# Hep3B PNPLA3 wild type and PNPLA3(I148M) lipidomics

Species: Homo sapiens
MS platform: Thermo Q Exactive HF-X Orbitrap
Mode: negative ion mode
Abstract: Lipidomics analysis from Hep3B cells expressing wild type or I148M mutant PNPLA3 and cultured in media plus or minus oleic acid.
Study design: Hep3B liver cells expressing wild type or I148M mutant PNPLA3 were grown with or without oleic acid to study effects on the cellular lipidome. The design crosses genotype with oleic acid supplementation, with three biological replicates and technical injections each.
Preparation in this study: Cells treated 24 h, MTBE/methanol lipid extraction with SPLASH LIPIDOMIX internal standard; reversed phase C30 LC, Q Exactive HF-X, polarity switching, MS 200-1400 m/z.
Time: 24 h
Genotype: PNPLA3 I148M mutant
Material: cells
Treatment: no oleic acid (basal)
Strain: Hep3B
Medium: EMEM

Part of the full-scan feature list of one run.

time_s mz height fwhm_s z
1179 271.2281 4.8e4 60 -
1180 306.9191 1.8e5 13 -
1180 400.9093 1.5e5 15 -
1180 1481.0282 5.4e4 20 -
1180 394.8920 4.6e4 25 -
1180 210.9688 4.5e4 11 -
1180 387.1025 4.1e4 12 -
1180 420.9053 3.9e4 14 -
1181 238.9316 1.5e5 15 -
1181 332.9220 1.4e5 12 -
1181 407.1688 8.5e4 69 -
1181 248.9292 7.3e4 8 -
1181 330.9934 6.3e4 11 -
1181 248.9936 5.9e4 11 -
1181 300.9020 5.9e4 14 -
1181 439.8885 4.2e4 18 -
1182 848.7719 2.8e5 4 1
1182 446.9058 2.0e5 35 -
1182 286.0269 1.9e5 35 -
1182 348.9541 1.3e5 12 -
1182 248.9798 1.1e5 11 -
1182 248.9360 9.1e4 6 -
1182 214.3497 7.9e4 15 -
1182 336.9417 6.5e4 10 -
1182 225.0074 4.9e4 8 -
1182 268.9544 4.5e4 8 -
1182 356.1441 4.3e4 11 -
1182 372.9020 4.0e4 25 -
1182 440.8893 4.0e4 37 -
1183 249.0322 2.2e5 6 -
1183 248.9751 2.0e5 11 -
1183 204.9700 1.9e5 11 -
1183 248.8923 1.2e5 8 -
1183 214.3462 9.9e4 15 -
1183 317.9513 7.1e4 11 -
1183 873.7186 5.8e4 4 -
1183 227.9666 4.1e4 10 -
1184 248.8845 1.7e5 7 -
1184 402.9848 1.4e5 15 -
1184 247.8202 9.7e4 11 -
1184 333.9381 8.5e4 16 -
1184 1415.9942 7.2e4 11 1
1184 1480.0213 6.2e4 17 -
1184 542.4859 5.4e4 25 -
1184 655.6251 4.9e4 19 -
1184 436.8772 4.9e4 13 -
1184 383.3532 4.5e4 68 -
1184 212.9646 4.5e4 13 -
1184 874.7880 4.3e4 6 -
1184 243.9467 3.9e4 4 -
1184 328.9804 3.9e4 9 -
1185 202.9285 3.5e5 39 -
1185 918.7174 1.2e5 25 1
1185 374.9068 1.2e5 34 -
1185 248.9888 8.0e4 12 -
1185 404.9294 7.7e4 14 -
1185 506.9817 5.1e4 13 -
1185 482.8768 5.0e4 11 -
1185 1389.9780 5.0e4 6 -
1185 280.9667 4.5e4 16 -
1185 651.6298 4.5e4 9 -
1185 271.0082 4.1e4 8 -
1185 396.8913 4.1e4 13 -
1185 514.8931 1.3e5 33 -
1185 1442.0100 8.8e4 11 1
1185 556.8807 7.0e4 23 -
1186 468.8967 1.0e5 34 -
1186 582.8806 9.4e4 12 -
1186 280.8984 5.5e4 39 -
1186 514.4545 5.0e4 41 -
1186 727.6002 4.8e4 126 -
1187 376.9038 4.1e4 34 -
1187 572.8534 3.9e4 16 -
1188 401.9256 5.0e4 34 -
1189 442.8940 1.0e5 29 -
1190 1294.1265 1.0e5 5 1
1190 488.8934 5.0e4 28 -
1190 578.8690 4.7e4 33 -
1191 572.9247 4.4e4 25 -
1191 674.9349 4.0e4 13 -
1192 859.5876 9.3e4 10 1
1192 606.9476 5.7e4 16 -
1192 604.8721 4.7e4 27 -
1192 815.6034 4.2e4 9 -
1193 793.6294 8.2e4 14 1
1193 798.6064 6.6e4 21 -
1193 410.9516 5.2e4 27 -
1194 763.6051 5.0e4 19 -
1195 274.9767 2.1e5 35 -
1195 229.9055 7.6e4 28 -
1195 1493.9643 4.8e4 12 1
1195 1379.9859 4.0e4 8 -
1196 668.6269 4.8e4 60 -
1197 1430.0102 3.4e5 13 1
1197 541.4837 1.0e5 71 -
1198 593.5882 1.9e5 107 1
1198 1457.0290 1.5e5 15 1
1198 1377.9786 8.0e4 13 1
1198 650.6544 7.7e4 21 -
1198 248.9798 7.5e4 18 -
1198 248.9277 6.1e4 13 -
1198 469.9132 4.1e4 30 -
1199 249.0313 1.6e5 16 -
1199 607.6039 1.5e5 100 1
1199 500.4387 1.2e5 73 -
1199 430.0693 9.3e4 21 -
1199 367.9607 5.5e4 28 -
1199 472.9170 5.3e4 7 -
1199 373.0495 4.5e4 21 -
1200 521.9134 2.2e5 29 -
1200 249.0293 1.3e5 12 -
1200 288.1399 6.0e4 22 -
1200 486.4229 5.0e4 59 -
1200 396.9678 4.2e4 18 -
1200 216.9807 4.2e4 25 -
1201 639.5933 1.2e5 71 1
1201 430.9284 6.3e4 7 -
1201 368.8896 5.6e4 14 -
1201 850.7881 4.3e4 4 -
1201 530.8676 4.1e4 18 -
1201 1482.0366 4.0e4 12 -
1201 273.9806 6.6e4 29 -
1201 510.8815 6.4e4 33 -
1201 723.6862 4.5e4 16 -
1201 587.4715 4.1e4 56 -
1202 528.4700 1.7e5 96 -
1202 588.8979 1.3e5 28 -
1203 859.5879 1.0e5 9 -
1203 794.6332 6.1e4 8 -
1203 724.8739 4.3e4 6 -
1203 539.5055 3.9e4 12 -
1204 813.5981 2.7e5 10 1
1204 296.8931 9.2e4 36 -
1204 843.5930 4.4e4 6 -
1204 646.8569 4.2e4 21 -
1205 797.6023 1.2e5 9 -
1205 624.8682 6.0e4 6 -
1205 364.8800 5.5e4 21 -
1205 529.4720 5.4e4 24 -
1205 582.5315 4.2e4 28 -
1205 462.3225 4.2e4 26 -
1205 748.6193 4.1e4 26 -
1206 667.6241 9.2e4 67 -
1206 226.9110 4.8e4 87 -
1206 672.8597 4.0e4 21 -
1207 522.9146 5.1e4 34 -
1207 352.9880 4.1e4 15 -
1207 757.6468 4.1e4 21 -
1208 656.8851 1.5e5 27 -
1208 436.9495 9.8e4 15 -
1208 457.3885 7.4e4 70 -
1208 695.6550 5.8e4 71 -
1208 295.9522 4.2e4 39 -
1209 504.9365 2.6e5 29 -
1209 536.8840 1.4e5 34 -
1209 470.9721 9.5e4 35 -
1209 538.9598 9.3e4 33 -
1209 714.6246 4.1e4 25 -
1209 1418.0114 3.9e4 10 1
1210 385.9389 2.2e5 35 1
1210 334.9973 1.5e5 8 -
1210 298.9574 6.3e4 6 -
1210 308.9161 5.1e4 5 -
1210 240.9284 4.7e4 6 -
1210 313.2385 4.4e4 80 -
1210 394.8918 4.2e4 3 -
1210 214.3476 9.4e4 9 -
1210 248.9844 7.5e4 36 -
1210 357.0113 6.1e4 7 -
1211 249.0354 1.8e5 4 -
1211 267.0100 1.8e5 35 -
1211 951.7664 9.0e4 4 1
1211 328.9803 4.0e4 8 -
1213 925.7510 8.5e4 6 1
1213 215.0046 6.1e4 9 -
1214 429.1505 5.3e4 16 -
1214 288.9364 4.9e4 30 -
1214 268.9544 4.6e4 14 -
1214 856.7628 4.4e4 4 1
1214 257.0518 4.1e4 9 -
1214 865.7061 4.0e4 5 -
1215 225.0073 1.0e5 8 -
1216 849.7192 3.7e5 5 1
1216 404.9292 1.0e5 17 -
1216 285.9088 5.7e4 15 -
1216 224.9988 4.0e4 27 -
1217 226.9658 2.6e5 13 1
1217 927.7658 2.2e5 5 1
1217 977.7815 9.0e4 5 1
1217 211.0972 5.9e4 23 -
1217 1003.7976 3.9e4 5 -
1218 210.9688 4.7e4 4 -
1218 209.9265 4.4e4 14 -
1218 251.0921 4.2e4 15 -
1218 249.0287 1.2e5 5 -
1218 303.9136 7.0e4 19 -
1218 328.9035 4.5e4 29 -
1218 356.1440 4.5e4 11 -
1219 362.9411 1.4e5 54 -
1219 250.1082 1.0e5 20 -
1219 214.3440 6.9e4 7 -
1219 280.9665 4.0e4 28 -
1220 439.8884 7.4e4 19 -
1220 394.8919 4.7e4 22 -
1221 430.0691 9.6e4 24 -
1221 371.9010 8.8e4 8 -
1221 1432.0241 6.0e4 14 1
1221 723.6865 5.0e4 21 -
1221 248.7136 4.5e4 14 -
1221 488.8934 3.9e4 19 -
1222 402.9847 1.5e5 22 -
1222 528.4699 1.5e5 23 -
1222 430.9283 8.1e4 21 -
1223 385.9388 2.5e5 22 1
1223 306.9191 1.7e5 22 -
1223 588.8977 1.2e5 19 -
1223 609.5584 1.1e5 23 -
1223 470.9720 1.1e5 21 -
1223 522.9146 7.8e4 21 -
1223 582.8804 7.5e4 8 -
1223 367.9607 5.8e4 21 -
1223 798.6064 4.9e4 4 -
1223 553.5024 4.5e4 12 -
1223 240.9284 4.4e4 22 -
1224 238.9316 1.5e5 24 -
1224 442.8940 1.1e5 20 -
1224 762.6033 8.1e4 10 -
1224 736.5850 7.0e4 17 -
1224 636.6384 5.9e4 67 -
1224 364.8794 4.9e4 10 -
1224 392.9560 4.7e4 18 -
1224 645.1507 4.6e4 41 -
1224 714.6239 4.3e4 7 -
1224 290.9485 4.3e4 10 -
1225 611.5617 1.8e5 22 1
1225 514.8931 1.4e5 20 -
1225 485.4198 9.9e4 25 -
1225 667.6236 9.6e4 20 -
1225 569.5141 7.0e4 22 1
1225 333.9379 6.8e4 23 -
1225 273.9805 5.9e4 20 -
1225 532.9430 4.4e4 16 -
1225 498.9165 4.1e4 16 -
1226 504.9364 3.0e5 19 -
1226 446.9058 2.0e5 22 -
1226 639.5933 1.2e5 22 1
1226 272.0195 5.8e4 17 -
1226 410.9516 5.8e4 17 -
1226 436.8768 4.0e4 19 -
1226 436.9492 1.2e5 21 -
1226 584.5330 1.1e5 24 -
1226 435.8940 6.8e4 22 -
1226 231.9853 5.0e4 24 -
1226 462.8800 5.0e4 21 -
1227 248.9722 3.6e5 60 -
1227 250.9643 3.3e5 26 -
1227 248.9450 2.8e5 26 -
1227 204.9700 1.9e5 23 -
1227 334.9973 1.7e5 25 -
1227 400.9093 1.5e5 22 -
1227 348.9540 1.3e5 24 -
1227 248.9843 9.2e4 25 -
1227 359.0708 8.1e4 36 -
1227 471.4041 6.8e4 22 -
1228 249.0318 2.3e5 3 -
1228 218.8777 7.7e4 7 -
1228 226.9111 3.9e4 25 -
1229 248.9928 8.3e4 16 -
1229 597.5461 6.2e4 22 1
1229 396.9676 4.9e4 21 -
1229 889.7497 4.3e4 3 -
1230 332.9219 1.5e5 24 -
1230 248.9406 8.9e4 24 -
1230 248.9321 7.6e4 25 -
1230 317.9651 4.5e4 30 -
1230 625.5769 4.3e4 15 -
1231 248.8860 2.0e5 13 -
1231 649.6507 1.3e5 86 -
1231 731.6229 9.9e4 24 -
1231 248.9359 8.2e4 30 -
1231 308.9161 6.7e4 22 -
1231 376.9037 5.1e4 19 -
1231 719.5866 4.1e4 18 -
1232 249.0357 1.7e5 5 -
1232 541.4832 1.0e5 20 -
1232 457.3884 7.2e4 25 -
1232 606.9473 6.4e4 10 -
1232 248.9887 5.9e4 10 -
1232 265.9506 5.7e4 21 -
1232 469.9133 5.1e4 15 -
1232 206.9421 4.6e4 23 -
1232 453.9261 4.4e4 19 -
1232 581.1383 4.3e4 13 -
1232 300.9200 4.1e4 28 -
1232 352.9880 4.1e4 19 -
1233 374.9066 1.2e5 22 -
1233 280.8985 6.2e4 21 -
1233 737.5801 5.4e4 18 -
1233 578.8691 5.0e4 16 -
1233 444.8911 4.1e4 18 -
1234 513.4514 9.4e4 22 -
1234 797.6025 7.6e4 19 -
1234 710.6500 6.6e4 22 -
1234 674.9341 4.1e4 7 -
1235 621.6194 1.5e5 113 -
1235 735.5820 1.2e5 20 -
1235 468.8966 1.1e5 21 -
1235 538.9595 8.7e4 20 -
1235 510.8815 6.5e4 17 -
1235 214.3439 6.3e4 6 -
1235 650.6544 5.6e4 27 -
1235 401.9254 5.3e4 20 -
1235 859.5877 4.0e4 14 -
1235 719.7286 4.0e4 19 -
1235 274.9767 2.4e5 20 -
1235 813.5980 1.4e5 19 1
1235 234.9293 8.0e4 22 -
1235 300.9020 6.6e4 12 -
1235 979.7973 6.5e4 10 -
1235 407.1687 6.0e4 23 -
1235 230.9314 6.0e4 23 -
1235 956.8653 5.9e4 5 1
1235 556.8805 5.0e4 17 -
1235 668.6268 4.9e4 22 -
1235 566.9017 4.1e4 9 -
1235 761.6047 4.1e4 50 -
1236 536.8841 1.7e5 20 -
1236 656.8853 1.5e5 19 -
1236 695.6550 6.5e4 22 -
1236 473.2825 5.3e4 22 -
1236 604.8720 5.0e4 6 -
1236 931.8526 4.3e4 8 -
1236 930.8484 4.3e4 7 -
1237 248.9721 3.6e5 10 -
1237 204.9399 9.7e4 23 -
1237 296.8931 8.7e4 21 -
1237 622.6228 7.8e4 77 -
1237 715.6132 5.3e4 18 -
1237 793.6294 5.1e4 19 1
1237 248.9276 4.9e4 12 -
1237 757.6468 4.1e4 15 -
1238 249.0303 1.6e5 10 -
1238 958.8804 1.0e5 5 1
1238 932.8638 6.3e4 6 -
1238 464.9551 5.2e4 21 -
1240 429.1504 6.4e4 4 -
1240 243.9466 4.2e4 43 -
1240 225.8970 4.1e4 14 -
1241 953.7820 1.2e5 5 1
1242 336.9416 9.7e4 13 -
1243 217.0003 4.2e4 8 -
1243 257.0518 4.1e4 8 -
1244 215.0046 7.0e4 11 -
1244 242.1761 5.0e4 33 -
1244 927.7664 4.8e4 4 1
1244 893.7385 4.7e4 5 1
1244 227.9666 4.0e4 28 -
1244 249.9779 3.2e5 378 -
1245 225.0073 1.2e5 10 -
1245 268.9543 4.8e4 14 -
1245 299.0263 4.6e4 13 -
1246 955.7968 1.2e5 5 1
1246 867.7219 5.0e4 4 -
1247 851.7351 2.6e5 4 1
1247 285.9087 5.8e4 15 -
1249 303.9136 6.7e4 15 -
1249 248.9930 6.3e4 53 -
1250 250.9643 3.0e5 17 -
1250 332.9219 1.2e5 17 -
1250 248.9797 1.1e5 15 -
1250 394.8920 4.2e4 20 -
1251 378.9184 3.0e5 16 -
1251 248.9276 5.9e4 17 -
1252 306.9191 2.0e5 20 -
1252 248.8901 1.7e5 8 -
1252 248.9885 7.1e4 7 -
1252 522.9146 6.5e4 18 -
1252 401.9255 5.7e4 17 -
1252 396.9676 5.3e4 12 -
1252 368.8895 4.2e4 18 -
1252 668.6267 4.2e4 21 -
1253 402.9846 1.6e5 20 -
1253 514.8930 1.1e5 20 -
1253 430.9282 5.1e4 20 -
1253 328.9802 4.5e4 24 -
1253 536.8841 1.8e5 19 -
1253 695.6552 6.9e4 24 -
1253 582.8803 6.6e4 18 -
1253 566.9023 5.1e4 17 -
1253 376.9036 4.5e4 18 -
1253 497.4394 3.9e4 19 -
1254 468.8965 1.1e5 19 -
1254 436.9493 9.2e4 20 -
1254 436.8769 5.2e4 15 -
1254 469.9131 4.7e4 6 -
1255 248.9450 2.7e5 26 -
1255 446.9057 2.0e5 15 -
1255 204.9699 1.8e5 16 -
1255 635.6350 1.1e5 101 -
1255 348.9540 9.1e4 23 -
